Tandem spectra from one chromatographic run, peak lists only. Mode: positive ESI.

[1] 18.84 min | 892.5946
abundant [>20%]:
589.517, 590.522, 591.523
less abundant [5-20%]:
112.050, 188.103, 208.076, 220.032, 304.070, 329.136, 552.491, 589.201, 808.533, 809.562, 874.573

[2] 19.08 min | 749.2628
abundant [>20%]:
184.074, 611.503, 749.274
less abundant [5-20%]:
120.083, 235.106, 285.146, 336.322, 371.145, 569.284, 589.523, 605.555, 606.540, 659.266, 660.286

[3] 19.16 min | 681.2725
abundant [>20%]:
681.274
less abundant [5-20%]:
545.272, 591.281, 592.280
low abundance [<5%]:
136.056, 278.108, 289.151, 310.319, 464.201, 497.191, 537.482, 538.485, 543.248, 635.258

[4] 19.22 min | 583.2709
abundant [>20%]:
583.274
less abundant [5-20%]:
281.289, 558.024
low abundance [<5%]:
173.084, 216.188, 235.132, 283.284, 297.283, 308.286, 325.306, 335.215, 538.273, 540.244, 543.472

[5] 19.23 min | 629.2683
abundant [>20%]:
583.262, 584.264
less abundant [5-20%]:
345.143, 357.103, 499.247, 565.250, 566.259, 581.274, 582.267, 585.259, 585.285, 627.303
low abundance [<5%]:
113.063, 199.128

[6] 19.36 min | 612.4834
abundant [>20%]:
132.066, 209.190, 322.234, 323.247, 340.248, 358.261
less abundant [5-20%]:
114.050, 135.037, 205.123, 231.205, 257.133, 341.248, 359.267, 517.284

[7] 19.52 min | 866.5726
abundant [>20%]:
563.502, 564.504
less abundant [5-20%]:
220.036, 565.511
low abundance [<5%]:
109.100, 188.088, 239.234, 268.052, 286.069, 346.081, 532.304, 561.496, 581.321, 782.529

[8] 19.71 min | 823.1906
abundant [>20%]:
554.008
less abundant [5-20%]:
103.078, 147.103, 231.128, 555.012, 761.522, 821.422, 823.191
low abundance [<5%]:
295.141, 321.106, 439.097, 556.017, 600.642, 709.310

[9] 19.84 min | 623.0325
abundant [>20%]:
393.972, 475.995, 477.991, 540.008, 558.018, 623.033
less abundant [5-20%]:
289.944, 331.956, 351.961, 413.979, 415.973, 455.988, 457.989, 541.010

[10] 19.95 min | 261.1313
abundant [>20%]:
261.129
less abundant [5-20%]:
123.099, 156.076, 159.078, 167.059, 172.092, 189.098, 193.123, 213.071, 217.135, 220.142, 259.193

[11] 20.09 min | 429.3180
abundant [>20%]:
429.318
less abundant [5-20%]:
96.998, 139.072, 158.964, 160.987, 167.105, 293.210, 427.295
low abundance [<5%]:
97.067, 113.089, 149.096, 152.107, 193.164, 269.000

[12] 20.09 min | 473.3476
abundant [>20%]:
471.327, 473.345
less abundant [5-20%]:
132.985, 135.001, 151.149, 161.833, 198.858, 200.950, 208.890, 274.956, 334.136, 345.975, 382.196, 395.001

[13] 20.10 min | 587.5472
abundant [>20%]:
587.540
less abundant [5-20%]:
119.023, 205.085, 216.940, 239.025, 251.030, 259.063, 298.996, 302.120, 350.014, 387.329, 433.334, 545.458, 585.267

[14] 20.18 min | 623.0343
abundant [>20%]:
226.953, 477.988, 540.006, 623.033
less abundant [5-20%]:
158.960, 216.923, 331.955, 393.979, 415.975, 455.987, 475.997, 478.983, 541.006, 558.017

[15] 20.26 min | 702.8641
abundant [>20%]:
158.963, 226.952
less abundant [5-20%]:
362.923, 430.916, 563.503
low abundance [<5%]:
159.967, 200.946, 227.955, 294.941, 363.925, 564.512, 699.510

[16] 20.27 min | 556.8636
abundant [>20%]:
158.964, 216.922, 218.923, 226.954, 554.369, 554.877
less abundant [5-20%]:
175.038, 177.012, 223.063, 252.927, 267.928, 287.928, 342.177, 499.259

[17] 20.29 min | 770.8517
abundant [>20%]:
226.952, 362.927
less abundant [5-20%]:
158.965, 294.941, 430.913
low abundance [<5%]:
227.955, 498.905

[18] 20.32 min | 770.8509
abundant [>20%]:
226.951, 362.926
less abundant [5-20%]:
158.965, 294.943, 430.914
low abundance [<5%]:
227.954, 228.955, 431.919

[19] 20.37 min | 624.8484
abundant [>20%]:
622.030, 623.031
less abundant [5-20%]:
158.965, 226.951, 540.006
low abundance [<5%]:
216.921, 218.923, 393.974, 455.992, 475.989, 477.991, 558.014

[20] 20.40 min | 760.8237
abundant [>20%]:
216.923, 226.951, 352.895, 362.926
less abundant [5-20%]:
158.967, 200.954, 218.919, 227.951, 294.949, 410.866, 420.888, 422.888, 488.876, 757.491

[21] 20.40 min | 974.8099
abundant [>20%]:
226.952, 362.927, 430.914, 566.890
less abundant [5-20%]:
158.963, 216.919, 242.922, 252.046, 294.938, 352.894, 412.859, 498.900, 634.862, 702.856

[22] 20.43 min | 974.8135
abundant [>20%]:
226.953, 362.927, 430.915, 498.900, 566.885
less abundant [5-20%]:
158.970, 294.943, 352.903, 377.244, 420.882, 513.224, 541.038, 702.858, 842.514

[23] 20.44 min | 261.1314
abundant [>20%]:
261.129
less abundant [5-20%]:
117.064, 118.084, 144.084, 161.111, 173.066, 174.107, 185.043, 198.092, 242.151
low abundance [<5%]:
200.087

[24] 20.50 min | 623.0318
abundant [>20%]:
393.970, 415.970, 455.987, 475.995, 477.990, 540.005, 541.007, 558.015, 623.032
less abundant [5-20%]:
329.957, 331.954, 351.962, 353.958, 413.976

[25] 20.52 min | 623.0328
abundant [>20%]:
393.973, 477.987, 540.007, 558.018, 623.032
less abundant [5-20%]:
289.941, 331.954, 351.960, 413.972, 415.971, 455.986, 457.987, 475.991, 541.009

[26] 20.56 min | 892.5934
abundant [>20%]:
589.519, 590.524
less abundant [5-20%]:
103.118, 109.102, 146.999, 188.091, 286.066, 304.081, 450.039, 531.095, 591.522, 679.771, 809.560, 892.583

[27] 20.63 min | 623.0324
abundant [>20%]:
393.971, 475.994, 477.990, 540.006, 558.016, 623.031
less abundant [5-20%]:
289.944, 331.953, 351.961, 413.977, 415.970, 455.987, 457.981, 541.007

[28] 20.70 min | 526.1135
abundant [>20%]:
152.058, 314.117
less abundant [5-20%]:
115.038, 120.085, 153.061, 176.054, 191.065, 195.072, 218.073, 230.066, 296.107, 423.076, 430.721, 461.710

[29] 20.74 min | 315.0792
abundant [>20%]:
152.056
less abundant [5-20%]:
97.028, 110.037, 135.031, 153.041, 153.059
low abundance [<5%]:
152.089, 152.951, 154.037, 175.024, 198.062, 240.078, 264.964, 287.018

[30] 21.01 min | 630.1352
abundant [>20%]:
97.029, 152.057, 478.102
less abundant [5-20%]:
112.083, 129.105, 141.018, 171.112, 181.051, 224.129, 258.154, 327.042, 571.241, 574.853, 584.285

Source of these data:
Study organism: Colostethus panamansis
Acquired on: maXis
Sample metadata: setting: dorsal skin; extract: ethyl acetate; medium: R2A broth
Dataset: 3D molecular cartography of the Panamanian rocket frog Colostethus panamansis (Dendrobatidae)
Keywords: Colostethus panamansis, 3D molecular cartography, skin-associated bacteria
